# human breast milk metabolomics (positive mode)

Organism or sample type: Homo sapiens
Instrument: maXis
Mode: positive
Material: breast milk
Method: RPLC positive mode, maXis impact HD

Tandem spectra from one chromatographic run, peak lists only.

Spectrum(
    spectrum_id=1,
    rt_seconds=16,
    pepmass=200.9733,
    peakList=[(79.001, 14), (82.999, 34), (94.998, 35), (97.028, 100), (98.973, 25), (101.009, 23), (106.024, 13), (109.015, 14), (111.029, 19), (113.008, 45), (119.018, 35), (120.022, 14), (125.009, 23), (127.025, 45), (128.984, 14), (129.037, 23), (131.019, 41), (133.034, 15), (139.025, 17), (143.019, 51), (145.036, 59), (149.028, 20), (155.020, 28), (157.034, 36), (159.022, 15), (161.029, 62), (162.036, 17), (163.046, 21), (167.019, 36), (169.033, 14), (173.030, 62), (175.046, 16), (179.038, 21), (185.029, 41), (187.043, 14), (197.029, 23)]
)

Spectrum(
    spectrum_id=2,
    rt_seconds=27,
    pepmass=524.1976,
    peakList=[(54.989, 5), (91.040, 5), (92.060, 10), (95.047, 6), (97.034, 6), (103.056, 6), (111.946, 6), (119.052, 12), (123.043, 25), (124.047, 6), (133.103, 6), (136.076, 100), (137.044, 6), (137.079, 10), (145.046, 7), (147.043, 15), (148.047, 6), (149.022, 6), (163.058, 10), (165.055, 62), (166.057, 10), (171.953, 6), (180.054, 8), (182.081, 61), (183.082, 12), (184.075, 44), (191.032, 6), (242.027, 9), (257.115, 7), (270.987, 6), (277.001, 6), (282.996, 6), (288.977, 7), (321.054, 7), (345.089, 7), (367.101, 6)]
)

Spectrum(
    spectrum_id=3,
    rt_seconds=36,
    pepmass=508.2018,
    peakList=[(86.076, 3), (88.902, 4), (91.040, 4), (92.041, 4), (97.026, 4), (98.063, 4), (103.056, 4), (109.944, 3), (111.043, 3), (113.116, 3), (115.041, 4), (120.081, 100), (121.084, 14), (127.039, 4), (131.049, 13), (138.067, 5), (140.062, 4), (145.050, 12), (147.062, 3), (149.056, 12), (150.071, 3), (158.993, 3), (163.062, 10), (164.064, 3), (166.087, 64), (167.090, 9), (178.016, 3), (179.068, 3), (180.062, 3), (191.035, 4), (196.954, 3), (250.094, 4), (279.027, 4), (365.105, 10), (434.190, 3), (493.069, 4)]
)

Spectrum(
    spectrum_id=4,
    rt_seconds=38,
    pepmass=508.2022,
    peakList=[(85.030, 4), (92.042, 3), (103.053, 6), (107.049, 4), (108.052, 3), (120.081, 100), (120.133, 3), (121.083, 7), (121.107, 3), (127.036, 4), (129.053, 4), (131.052, 8), (138.059, 4), (139.956, 3), (145.051, 8), (149.059, 3), (150.067, 4), (161.023, 4), (164.062, 3), (166.086, 69), (167.090, 7), (181.077, 4), (204.090, 3), (210.054, 3), (249.039, 4), (249.092, 3), (253.899, 3), (276.997, 5), (279.033, 4), (299.949, 4), (305.028, 5), (311.250, 4), (327.397, 4), (365.107, 6), (447.020, 4), (449.364, 3)]
)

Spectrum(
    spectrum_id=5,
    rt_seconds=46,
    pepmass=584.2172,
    peakList=[(152.070, 7), (157.077, 8), (173.042, 9), (185.039, 7), (242.100, 7), (248.005, 8), (265.062, 7), (278.006, 8), (279.029, 8), (292.883, 8), (293.009, 7), (296.025, 9), (297.024, 6), (298.887, 7), (309.174, 6), (332.036, 7), (347.090, 8), (363.114, 7), (365.107, 100), (366.105, 30), (367.116, 7), (368.108, 7), (380.988, 9), (392.016, 8), (397.053, 8), (422.989, 6), (429.037, 10), (432.288, 11), (445.090, 8), (449.951, 11), (464.154, 8), (467.186, 7), (472.287, 8), (477.047, 7), (550.810, 8), (565.042, 6)]
)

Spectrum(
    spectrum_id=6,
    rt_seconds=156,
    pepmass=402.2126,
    peakList=[(56.073, 4), (61.042, 4), (81.072, 4), (84.079, 6), (95.063, 4), (99.066, 5), (101.024, 4), (102.091, 8), (123.116, 13), (124.121, 3), (126.052, 4), (129.111, 4), (136.071, 4), (145.050, 41), (146.053, 4), (157.107, 4), (162.076, 4), (202.108, 100), (202.916, 3), (203.111, 23), (204.117, 3), (205.114, 3), (225.043, 4), (228.121, 9), (228.979, 4), (262.965, 4), (269.044, 4), (270.998, 3), (303.068, 3), (312.957, 5), (330.958, 3), (339.931, 4), (344.782, 4), (348.187, 4), (355.907, 4), (402.213, 21)]
)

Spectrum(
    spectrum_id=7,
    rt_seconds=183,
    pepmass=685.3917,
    peakList=[(95.055, 8), (99.042, 12), (101.022, 11), (102.093, 8), (123.117, 12), (143.849, 9), (173.128, 9), (202.106, 100), (203.111, 16), (204.042, 8), (207.088, 8), (211.121, 8), (212.139, 11), (232.099, 8), (232.166, 9), (269.161, 9), (272.118, 8), (283.046, 9), (284.186, 11), (351.905, 9), (402.215, 8), (403.212, 28), (429.090, 9), (436.251, 8), (485.289, 8), (485.922, 9), (486.292, 9), (502.939, 8), (543.870, 8), (544.891, 9), (567.368, 8), (603.787, 9), (606.222, 9), (623.026, 18), (631.990, 8), (685.387, 51)]
)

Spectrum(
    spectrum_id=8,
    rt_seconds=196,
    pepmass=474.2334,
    peakList=[(77.075, 6), (84.077, 5), (92.052, 6), (99.045, 6), (99.984, 7), (102.091, 24), (116.070, 6), (123.116, 18), (124.043, 5), (135.089, 5), (142.162, 5), (146.063, 5), (150.064, 6), (156.010, 5), (156.075, 14), (159.067, 31), (177.043, 5), (179.031, 5), (185.055, 5), (211.118, 5), (211.925, 5), (216.123, 100), (216.174, 6), (217.124, 7), (242.135, 9), (245.102, 9), (252.085, 8), (260.114, 44), (261.121, 6), (275.935, 5), (312.071, 5), (323.227, 5), (331.362, 6), (353.092, 14), (385.103, 5), (474.231, 15)]
)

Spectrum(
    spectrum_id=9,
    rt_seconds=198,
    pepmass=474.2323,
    peakList=[(98.099, 15), (99.044, 13), (102.093, 12), (108.044, 14), (115.041, 12), (123.117, 36), (124.042, 25), (124.934, 11), (129.104, 12), (135.085, 13), (137.054, 13), (143.090, 12), (150.049, 12), (156.011, 24), (156.074, 48), (157.080, 16), (158.086, 12), (202.111, 18), (203.055, 44), (204.058, 16), (216.122, 15), (218.026, 16), (226.115, 12), (236.053, 12), (260.115, 100), (261.118, 26), (271.118, 17), (286.129, 17), (287.122, 12), (311.080, 18), (313.087, 11), (318.058, 20), (353.091, 28), (354.093, 18), (410.825, 11), (474.236, 29)]
)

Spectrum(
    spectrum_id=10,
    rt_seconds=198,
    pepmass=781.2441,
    peakList=[(71.029, 11), (140.065, 11), (156.009, 15), (156.049, 14), (163.061, 14), (167.036, 11), (203.038, 13), (224.948, 12), (236.032, 13), (240.040, 11), (268.083, 12), (284.056, 14), (300.051, 18), (311.079, 98), (312.082, 11), (318.062, 15), (336.080, 21), (353.092, 74), (354.092, 20), (355.093, 21), (358.200, 17), (400.925, 12), (409.020, 13), (430.074, 12), (437.144, 13), (473.134, 100), (473.196, 13), (473.246, 14), (474.136, 26), (475.138, 16), (512.291, 12), (520.294, 11), (635.187, 59), (636.198, 28), (657.172, 18), (695.109, 20)]
)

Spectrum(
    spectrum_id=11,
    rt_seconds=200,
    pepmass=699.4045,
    peakList=[(84.075, 13), (123.116, 14), (124.120, 15), (141.076, 14), (157.057, 13), (161.038, 13), (169.131, 13), (183.148, 27), (185.122, 13), (195.109, 15), (202.107, 100), (203.111, 24), (207.111, 16), (211.144, 31), (215.100, 13), (216.121, 48), (228.116, 21), (278.188, 13), (298.199, 25), (310.177, 19), (311.168, 14), (358.199, 31), (359.196, 17), (377.082, 16), (383.260, 20), (421.208, 18), (437.240, 20), (460.963, 14), (472.281, 14), (479.271, 15), (485.283, 29), (486.292, 18), (514.276, 15), (550.343, 16), (571.252, 14), (699.409, 28)]
)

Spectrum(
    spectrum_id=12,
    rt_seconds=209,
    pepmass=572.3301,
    peakList=[(78.996, 17), (118.087, 21), (124.052, 17), (150.895, 17), (166.079, 15), (169.134, 15), (183.148, 100), (184.153, 17), (195.076, 16), (205.115, 14), (211.144, 36), (221.124, 15), (221.162, 15), (232.960, 16), (240.179, 15), (250.185, 15), (252.119, 15), (282.180, 26), (286.185, 19), (288.200, 14), (308.187, 27), (308.684, 16), (310.959, 18), (313.182, 15), (334.195, 15), (342.696, 18), (351.228, 14), (362.844, 15), (365.714, 14), (379.255, 15), (414.236, 15), (431.845, 14), (457.271, 15), (474.244, 20), (485.003, 15), (487.980, 15)]
)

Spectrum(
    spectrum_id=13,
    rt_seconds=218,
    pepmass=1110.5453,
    peakList=[(161.096, 9), (162.996, 8), (183.149, 23), (184.150, 8), (191.116, 8), (204.093, 9), (211.145, 39), (219.110, 8), (231.047, 8), (259.095, 9), (282.218, 9), (286.175, 100), (287.174, 10), (288.185, 10), (325.160, 8), (365.109, 10), (384.102, 9), (385.239, 9), (486.287, 9), (497.232, 8), (521.778, 8), (767.899, 11), (780.277, 8), (785.733, 8), (794.220, 11), (853.870, 9), (893.185, 9), (913.312, 9), (934.301, 10), (943.584, 10), (957.096, 8), (966.813, 10), (984.833, 10), (986.212, 8), (1009.988, 9), (1076.595, 8)]
)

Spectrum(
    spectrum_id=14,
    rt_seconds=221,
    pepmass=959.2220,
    peakList=[(86.096, 6), (115.046, 3), (143.118, 7), (153.072, 4), (171.115, 3), (183.150, 31), (184.153, 7), (187.144, 6), (189.089, 2), (189.124, 14), (197.134, 3), (211.145, 22), (212.147, 6), (252.135, 2), (258.107, 3), (284.163, 3), (286.176, 100), (287.177, 30), (311.215, 3), (356.151, 3), (385.245, 7), (385.290, 3), (420.189, 2), (501.296, 3), (552.215, 3), (673.334, 3), (788.164, 2), (813.347, 2), (858.404, 4), (858.903, 5), (859.403, 4), (859.879, 2), (902.397, 2), (915.401, 3)]
)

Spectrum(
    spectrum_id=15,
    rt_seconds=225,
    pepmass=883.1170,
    peakList=[(116.076, 10), (143.066, 9), (183.150, 48), (185.166, 10), (201.128, 9), (211.142, 25), (215.141, 9), (268.166, 9), (283.020, 9), (286.175, 100), (287.178, 13), (288.184, 11), (314.210, 9), (315.077, 9), (337.177, 9), (345.381, 11), (349.159, 10), (366.211, 9), (371.257, 13), (385.253, 9), (386.247, 9), (479.707, 9), (524.279, 10), (529.268, 31), (530.270, 11), (562.917, 10), (570.317, 10), (584.446, 11), (621.620, 9), (646.283, 9), (674.038, 9), (711.684, 10), (749.360, 10), (773.124, 9), (839.877, 10), (858.896, 9)]
)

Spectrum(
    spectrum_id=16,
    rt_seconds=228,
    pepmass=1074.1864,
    peakList=[(88.981, 3), (169.136, 4), (183.150, 25), (183.178, 3), (185.163, 4), (189.124, 7), (211.145, 19), (244.093, 5), (246.034, 2), (260.088, 4), (284.162, 4), (286.178, 100), (287.178, 12), (288.188, 4), (288.217, 3), (315.124, 3), (385.245, 12), (401.238, 4), (430.694, 2), (436.190, 2), (667.277, 4), (674.908, 2), (757.787, 2), (766.310, 3), (768.903, 3), (775.365, 3), (775.831, 3), (801.284, 3), (813.056, 2), (831.350, 3), (851.132, 3), (903.859, 3), (904.365, 3), (969.801, 3), (979.470, 3), (1049.839, 3)]
)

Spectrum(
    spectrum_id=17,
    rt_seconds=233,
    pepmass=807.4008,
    peakList=[(86.102, 19), (115.027, 13), (159.112, 23), (160.088, 16), (162.091, 12), (171.083, 12), (175.000, 14), (175.074, 13), (183.147, 42), (196.068, 12), (211.142, 17), (212.145, 19), (242.077, 14), (266.150, 12), (286.176, 100), (298.196, 13), (300.187, 13), (302.135, 14), (302.174, 13), (330.097, 12), (370.201, 12), (371.154, 12), (382.160, 12), (385.247, 12), (389.163, 21), (401.239, 13), (444.800, 13), (474.718, 13), (533.209, 13), (552.892, 15), (558.882, 14), (562.266, 12), (673.323, 17), (685.229, 12), (718.307, 14), (788.198, 13)]
)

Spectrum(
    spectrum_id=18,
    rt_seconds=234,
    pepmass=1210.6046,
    peakList=[(87.980, 13), (88.977, 12), (159.109, 12), (184.153, 14), (189.125, 21), (211.142, 35), (284.160, 13), (286.176, 100), (287.177, 30), (380.154, 12), (385.245, 29), (417.138, 13), (761.808, 17), (765.340, 12), (767.877, 13), (782.888, 12), (783.411, 12), (804.905, 14), (897.943, 13), (915.957, 14), (943.736, 13), (952.429, 13), (952.925, 12), (953.459, 13), (953.943, 13), (957.176, 15), (974.740, 12), (987.123, 12), (996.621, 15), (1009.956, 12), (1010.007, 18), (1054.036, 14), (1059.015, 17), (1116.962, 12), (1182.355, 13), (1210.592, 20)]
)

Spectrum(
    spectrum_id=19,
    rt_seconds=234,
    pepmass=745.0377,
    peakList=[(138.079, 15), (145.059, 20), (183.149, 69), (184.159, 13), (185.058, 13), (185.165, 27), (188.068, 14), (189.088, 17), (189.122, 38), (200.081, 13), (203.066, 22), (211.145, 50), (212.149, 22), (213.087, 15), (214.082, 18), (215.145, 13), (286.175, 100), (287.182, 48), (311.159, 14), (319.120, 16), (329.110, 18), (385.248, 23), (399.144, 13), (454.105, 15), (503.203, 14), (537.718, 14), (563.192, 14), (571.219, 14), (597.799, 14), (610.277, 13), (653.316, 13), (659.294, 14), (668.278, 14), (668.987, 13), (669.259, 13), (728.402, 20)]
)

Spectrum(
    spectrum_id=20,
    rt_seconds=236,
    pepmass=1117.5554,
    peakList=[(167.064, 12), (171.070, 11), (176.033, 10), (183.151, 13), (183.789, 10), (184.193, 11), (211.145, 36), (226.115, 10), (286.175, 100), (287.181, 19), (288.163, 10), (300.198, 11), (366.215, 12), (385.240, 15), (450.777, 11), (537.755, 11), (591.816, 11), (637.268, 12), (654.291, 11), (730.446, 10), (742.227, 11), (749.382, 10), (798.230, 13), (803.045, 10), (819.339, 13), (846.156, 11), (852.418, 10), (859.373, 12), (862.237, 12), (867.903, 13), (880.156, 11), (909.248, 12), (909.794, 10), (910.963, 12), (916.928, 11), (975.485, 16)]
)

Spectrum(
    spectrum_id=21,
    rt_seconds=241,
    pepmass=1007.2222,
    peakList=[(101.070, 44), (169.134, 90), (183.150, 62), (197.129, 80), (205.115, 60), (211.145, 87), (212.104, 50), (224.111, 40), (230.115, 54), (231.118, 42), (252.111, 74), (258.107, 80), (280.169, 66), (282.180, 100), (365.200, 41), (371.194, 73), (372.197, 51), (415.257, 67), (426.236, 51), (427.239, 46), (448.234, 43), (467.247, 43), (523.303, 45), (529.292, 46), (572.330, 78), (577.298, 41), (578.813, 52), (579.301, 56), (587.811, 41), (630.366, 39), (635.861, 46), (666.355, 42), (691.341, 58), (694.378, 45), (726.375, 42), (866.476, 45)]
)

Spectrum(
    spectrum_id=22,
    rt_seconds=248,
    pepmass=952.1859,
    peakList=[(84.044, 40), (86.100, 30), (104.054, 28), (120.079, 25), (129.103, 84), (136.078, 51), (149.075, 21), (187.144, 42), (188.145, 23), (199.073, 23), (215.137, 41), (227.105, 20), (243.080, 40), (243.137, 40), (260.108, 100), (261.160, 24), (297.152, 21), (344.182, 46), (345.187, 21), (373.193, 53), (383.157, 39), (401.167, 27), (443.243, 20), (505.275, 20), (510.822, 22), (661.407, 36), (661.911, 21), (676.880, 21), (725.927, 35), (726.423, 20), (781.965, 20), (790.474, 25), (827.446, 26), (830.990, 23), (854.516, 28), (913.685, 20)]
)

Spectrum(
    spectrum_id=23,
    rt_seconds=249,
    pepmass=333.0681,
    peakList=[(109.066, 7), (123.121, 9), (124.117, 20), (132.056, 8), (133.070, 6), (135.119, 8), (142.892, 8), (149.062, 9), (159.026, 8), (172.083, 9), (176.941, 6), (177.058, 11), (218.872, 7), (222.033, 7), (227.121, 8), (239.016, 9), (240.010, 23), (244.108, 12), (244.872, 8), (248.052, 6), (259.868, 9), (297.933, 8), (314.169, 11), (329.883, 6), (331.222, 8), (333.067, 100)]
)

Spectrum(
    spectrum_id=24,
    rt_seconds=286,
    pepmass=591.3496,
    peakList=[(91.055, 2), (105.069, 2), (117.069, 4), (155.084, 2), (191.085, 5), (205.103, 2), (233.132, 25), (234.137, 4), (278.190, 100), (279.193, 24), (280.197, 3)]
)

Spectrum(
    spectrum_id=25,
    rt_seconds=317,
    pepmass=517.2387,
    peakList=[(89.063, 12), (95.085, 16), (98.985, 15), (100.074, 6), (102.092, 9), (123.125, 7), (128.107, 7), (136.057, 6), (146.094, 7), (155.009, 14), (165.051, 6), (167.010, 6), (173.023, 8), (173.131, 7), (183.173, 11), (184.166, 7), (201.184, 7), (211.945, 7), (238.954, 7), (255.124, 7), (257.087, 6), (257.212, 100), (257.265, 17), (258.211, 21), (259.214, 6), (279.197, 8), (285.181, 8), (291.035, 6), (300.150, 6), (302.859, 7), (377.944, 6), (388.924, 6), (457.785, 6), (469.289, 7), (471.134, 6), (484.351, 6)]
)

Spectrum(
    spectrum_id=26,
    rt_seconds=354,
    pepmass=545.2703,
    peakList=[(80.973, 8), (95.082, 8), (98.985, 10), (102.096, 11), (109.029, 9), (109.105, 9), (109.120, 8), (119.051, 9), (133.091, 11), (141.156, 7), (149.011, 7), (155.010, 15), (156.985, 7), (169.116, 8), (189.043, 8), (192.903, 8), (194.904, 7), (198.985, 8), (202.107, 12), (229.221, 13), (230.048, 11), (262.038, 7), (284.922, 7), (285.208, 8), (285.243, 100), (286.245, 30), (287.161, 8), (289.260, 8), (292.934, 8), (301.166, 8), (352.327, 8), (360.021, 10), (374.281, 8), (397.046, 9), (416.909, 10), (427.161, 8)]
)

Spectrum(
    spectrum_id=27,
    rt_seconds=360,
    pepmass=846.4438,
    peakList=[(107.085, 4), (111.045, 2), (119.086, 100), (120.089, 9), (129.054, 5), (133.067, 2), (135.081, 37), (136.083, 7), (147.065, 6), (281.139, 24), (282.142, 5), (295.117, 3), (397.203, 3), (415.211, 62), (416.213, 20), (417.217, 4), (432.241, 4), (437.193, 36)]
)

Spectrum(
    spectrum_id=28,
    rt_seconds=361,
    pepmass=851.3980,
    peakList=[(50.000, 9), (104.106, 10), (120.090, 11), (134.997, 12), (135.083, 8), (155.008, 10), (168.958, 8), (205.057, 8), (304.134, 9), (329.213, 8), (365.105, 8), (402.225, 8), (410.249, 11), (413.286, 8), (431.668, 9), (436.518, 9), (437.194, 100), (437.251, 12), (438.195, 57), (439.206, 11), (441.227, 9), (462.946, 8), (482.223, 8), (532.853, 8), (542.241, 8), (568.809, 8), (595.891, 8), (614.932, 8), (634.812, 8), (641.305, 8), (650.327, 12), (668.031, 8), (726.113, 8), (732.415, 10), (808.990, 8), (848.350, 9)]
)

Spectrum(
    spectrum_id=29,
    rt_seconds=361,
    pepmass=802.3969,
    peakList=[(81.068, 4), (92.046, 4), (105.113, 4), (106.064, 4), (122.059, 13), (123.058, 7), (124.076, 4), (133.091, 5), (140.070, 21), (141.072, 5), (152.071, 43), (153.078, 12), (170.080, 13), (188.093, 13), (220.039, 12), (294.071, 8), (336.376, 4), (337.274, 94), (338.278, 25), (339.275, 8), (478.295, 9), (537.212, 5), (538.291, 41), (539.298, 7), (556.304, 100), (557.309, 16), (558.312, 8), (569.322, 4), (586.316, 22), (587.322, 5), (604.327, 13), (605.319, 6), (622.336, 6), (766.380, 9), (767.379, 5), (802.397, 11)]
)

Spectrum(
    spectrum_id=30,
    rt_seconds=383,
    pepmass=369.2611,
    peakList=[(95.085, 10), (99.915, 7), (109.102, 6), (111.115, 8), (121.105, 8), (126.095, 7), (135.117, 9), (147.036, 9), (159.121, 8), (175.148, 7), (177.140, 6), (199.120, 9), (202.045, 6), (204.997, 7), (207.000, 6), (213.169, 6), (221.118, 6), (227.183, 9), (228.973, 9), (229.030, 11), (233.231, 7), (239.053, 8), (239.083, 7), (243.111, 7), (256.275, 7), (258.082, 7), (273.182, 6), (287.199, 9), (313.210, 7), (314.196, 7), (335.391, 7), (337.071, 6), (337.198, 8), (344.229, 6), (367.244, 20), (369.261, 100)]
)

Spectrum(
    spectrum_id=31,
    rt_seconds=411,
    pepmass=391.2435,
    peakList=[(87.041, 9), (90.980, 8), (97.101, 10), (137.119, 9), (145.068, 14), (147.081, 9), (164.151, 10), (164.982, 8), (171.161, 8), (171.953, 10), (172.094, 8), (183.148, 11), (188.090, 8), (203.999, 8), (213.023, 8), (217.126, 11), (233.978, 8), (242.083, 12), (244.210, 8), (251.240, 10), (263.227, 9), (264.269, 8), (272.965, 7), (277.145, 7), (288.160, 13), (290.107, 9), (294.982, 10), (295.867, 8), (299.138, 9), (325.246, 10), (331.131, 9), (335.114, 8), (349.174, 9), (350.163, 8), (373.667, 11), (391.245, 100)]
)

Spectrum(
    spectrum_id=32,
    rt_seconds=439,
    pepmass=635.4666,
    peakList=[(101.038, 3), (103.034, 3), (106.945, 3), (177.111, 3), (193.204, 3), (211.206, 7), (218.892, 2), (226.113, 7), (227.108, 2), (241.025, 5), (242.024, 3), (319.223, 3), (331.159, 3), (331.222, 12), (332.232, 3), (332.698, 3), (333.171, 4), (335.126, 4), (336.123, 3), (337.229, 2), (339.189, 6), (353.272, 3), (363.253, 3), (367.246, 3), (371.207, 3), (375.183, 4), (377.178, 3), (385.272, 5), (399.243, 2), (407.262, 3), (424.675, 2), (425.271, 6), (426.274, 4), (520.820, 3), (561.907, 3), (635.466, 100)]
)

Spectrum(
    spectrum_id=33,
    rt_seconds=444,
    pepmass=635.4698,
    peakList=[(157.069, 1), (211.207, 1), (241.024, 1), (285.244, 3), (286.247, 1), (307.226, 1), (319.158, 1), (350.236, 1), (351.233, 3), (357.171, 1), (359.174, 1), (375.184, 1), (377.186, 1), (379.180, 1), (385.277, 1), (424.273, 1), (425.270, 3), (426.272, 1), (433.213, 1), (451.220, 1), (635.471, 100)]
)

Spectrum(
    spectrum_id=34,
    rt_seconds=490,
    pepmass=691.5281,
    peakList=[(95.085, 1), (123.115, 1), (233.031, 1), (239.236, 3), (240.128, 1), (240.240, 1), (241.021, 1), (243.017, 1), (313.273, 4), (314.275, 1), (359.243, 1), (359.743, 1), (360.241, 1), (378.268, 1), (379.262, 2), (380.265, 1), (387.203, 1), (389.197, 1), (405.215, 3), (407.210, 1), (435.288, 1), (452.301, 1), (453.297, 4), (454.300, 1), (461.238, 2), (463.234, 1), (479.251, 2), (481.246, 1), (691.529, 100)]
)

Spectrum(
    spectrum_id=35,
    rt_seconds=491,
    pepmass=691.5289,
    peakList=[(95.084, 2), (107.107, 2), (109.100, 2), (155.181, 1), (162.137, 2), (184.075, 2), (185.015, 2), (206.048, 2), (239.240, 3), (240.126, 1), (241.016, 3), (247.041, 1), (313.275, 7), (314.273, 2), (328.221, 2), (339.209, 2), (353.263, 3), (359.223, 2), (359.236, 2), (359.249, 3), (360.761, 2), (378.266, 3), (379.266, 4), (387.206, 3), (389.190, 2), (405.215, 6), (407.211, 2), (413.296, 3), (414.311, 2), (434.288, 2), (452.305, 1), (453.302, 2), (455.300, 1), (479.250, 2), (482.240, 2), (691.529, 100)]
)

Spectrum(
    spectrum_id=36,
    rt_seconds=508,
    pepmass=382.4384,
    peakList=[(81.072, 9), (107.079, 11), (109.104, 10), (117.986, 11), (121.096, 11), (126.983, 12), (133.103, 10), (140.001, 11), (144.996, 11), (149.126, 14), (151.157, 11), (154.030, 13), (157.087, 9), (158.013, 9), (169.012, 10), (170.995, 16), (172.097, 9), (174.988, 9), (176.986, 9), (184.072, 10), (184.885, 8), (185.017, 12), (187.219, 10), (189.161, 12), (203.022, 12), (212.082, 12), (212.238, 11), (214.252, 19), (240.080, 9), (244.888, 9), (259.163, 10), (291.263, 9), (322.256, 9), (323.192, 15), (338.343, 10), (382.442, 100)]
)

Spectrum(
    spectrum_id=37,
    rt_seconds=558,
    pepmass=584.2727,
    peakList=[(87.984, 3), (99.088, 2), (110.111, 3), (152.149, 2), (175.122, 2), (186.929, 2), (187.087, 3), (209.091, 2), (211.090, 3), (213.115, 3), (224.117, 4), (225.103, 3), (227.123, 8), (229.134, 7), (240.128, 2), (244.721, 3), (255.119, 2), (269.110, 3), (271.107, 2), (271.151, 4), (272.156, 3), (278.164, 3), (284.121, 3), (286.140, 36), (286.173, 4), (287.141, 6), (288.140, 4), (297.126, 6), (299.146, 100), (300.148, 22), (312.021, 3), (329.241, 3), (365.127, 3), (382.234, 3), (525.253, 4), (584.279, 3)]
)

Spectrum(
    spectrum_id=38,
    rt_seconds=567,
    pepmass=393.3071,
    peakList=[(90.978, 3), (107.087, 3), (109.115, 4), (121.119, 5), (125.002, 4), (125.098, 6), (131.002, 3), (133.961, 4), (149.027, 100), (150.029, 15), (151.032, 5), (151.875, 3), (158.970, 3), (167.036, 9), (168.041, 4), (172.101, 3), (177.131, 4), (181.095, 3), (184.077, 9), (185.157, 4), (201.088, 4), (215.062, 3), (217.145, 3), (264.276, 6), (265.275, 5), (268.096, 4), (281.179, 3), (313.169, 3), (313.866, 3), (333.178, 3), (347.235, 3), (349.190, 3), (353.378, 4), (358.795, 3), (374.256, 3), (393.309, 12)]
)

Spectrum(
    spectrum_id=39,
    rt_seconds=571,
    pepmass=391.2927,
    peakList=[(102.095, 8), (107.091, 12), (113.109, 10), (121.058, 9), (125.005, 9), (137.057, 9), (141.096, 8), (147.113, 10), (149.027, 100), (149.937, 8), (150.031, 19), (166.107, 11), (168.043, 9), (172.101, 20), (179.116, 10), (184.090, 9), (184.893, 14), (189.013, 11), (191.038, 9), (198.145, 8), (203.032, 15), (212.108, 9), (212.751, 8), (215.780, 9), (217.166, 8), (224.096, 9), (240.867, 9), (264.287, 12), (345.187, 9), (347.310, 11), (355.160, 10), (389.215, 12), (389.260, 16), (389.312, 15), (389.347, 10), (391.293, 15)]
)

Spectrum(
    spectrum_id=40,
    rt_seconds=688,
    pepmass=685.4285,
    peakList=[(129.987, 2), (133.085, 2), (159.122, 2), (175.015, 2), (175.138, 2), (204.907, 2), (205.120, 2), (217.079, 2), (247.111, 2), (258.971, 2), (288.072, 2), (294.940, 2), (343.220, 2), (354.166, 2), (354.985, 2), (398.096, 2), (475.285, 2), (486.826, 2), (499.375, 2), (519.093, 2), (529.448, 2), (547.172, 2), (548.986, 2), (549.252, 2), (553.337, 3), (554.296, 2), (609.376, 2), (609.414, 2), (611.401, 2), (658.671, 2), (659.584, 2), (660.504, 2), (662.196, 2), (665.455, 2), (683.402, 2), (685.428, 100)]
)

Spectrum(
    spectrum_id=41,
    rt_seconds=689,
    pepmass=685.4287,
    peakList=[(495.258, 1), (496.262, 1), (497.265, 1), (552.326, 1), (553.329, 1), (554.334, 1), (608.393, 1), (609.385, 1), (610.392, 1), (665.455, 1), (685.430, 100)]
)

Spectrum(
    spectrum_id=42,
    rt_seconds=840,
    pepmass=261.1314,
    peakList=[(67.892, 7), (87.045, 13), (96.081, 8), (105.058, 10), (106.069, 9), (107.963, 9), (119.087, 14), (123.049, 9), (123.078, 15), (123.119, 9), (131.054, 8), (133.065, 8), (134.103, 8), (146.073, 9), (147.079, 17), (148.055, 8), (157.174, 8), (159.117, 9), (161.097, 14), (164.103, 10), (177.095, 8), (179.109, 16), (183.092, 16), (186.092, 10), (189.091, 21), (193.118, 7), (201.074, 10), (206.129, 8), (217.163, 13), (218.193, 8), (219.125, 8), (220.180, 8), (232.106, 10), (258.108, 8), (259.152, 7), (261.132, 100)]
)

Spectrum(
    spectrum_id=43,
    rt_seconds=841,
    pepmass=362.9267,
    peakList=[(82.946, 32), (87.984, 30), (90.977, 100), (93.066, 32), (100.082, 59), (104.052, 40), (107.968, 27), (132.986, 27), (155.923, 33), (158.964, 88), (159.970, 32), (164.107, 34), (171.141, 33), (174.961, 29), (176.973, 30), (190.901, 30), (192.089, 33), (208.909, 27), (213.016, 33), (222.893, 31), (231.135, 28), (233.112, 36), (234.127, 29), (246.998, 32), (256.116, 28), (265.085, 35), (275.074, 34), (275.110, 30), (312.936, 30), (316.130, 31), (317.145, 31), (322.349, 28), (323.131, 37), (347.092, 27), (361.144, 95), (361.324, 28)]
)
